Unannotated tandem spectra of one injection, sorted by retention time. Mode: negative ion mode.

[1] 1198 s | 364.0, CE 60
strong (>30%): 166.9 164.9 159.0 145.8 145.8 145.7 115.2 115.2 105.6 105.6 77.1
medium (5-30%): 145.8 135.9 115.2 115.2 115.2 115.2 115.2 108.0 105.6 101.2 100.0 93.3 88.9 66.0

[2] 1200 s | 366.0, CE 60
strong (>30%): 166.9 145.8 115.2 115.2 108.0 105.6 101.3 100.0 93.3 77.1 66.0

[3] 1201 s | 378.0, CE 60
strong (>30%): 175.0
medium (5-30%): 373.2 169.0 145.8 145.8 145.8 145.8 115.2 115.2 115.2 115.2 115.2 115.2 108.0 105.6 104.2 101.3 101.2 100.0 93.3 93.3 77.1 77.1 66.0

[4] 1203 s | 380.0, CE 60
strong (>30%): 175.0
medium (5-30%): 373.2 145.8 145.8 115.2 115.2 108.0 101.2 100.0 93.3 93.3 77.1 77.1 66.0

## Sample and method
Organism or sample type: Homo sapiens
MS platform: Thermo Scientific LTQ Orbitrap XL
Clinical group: non-ARDS control
Method: S1P LC-MS/MS
Material: serum
Run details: factor: Control
Dataset: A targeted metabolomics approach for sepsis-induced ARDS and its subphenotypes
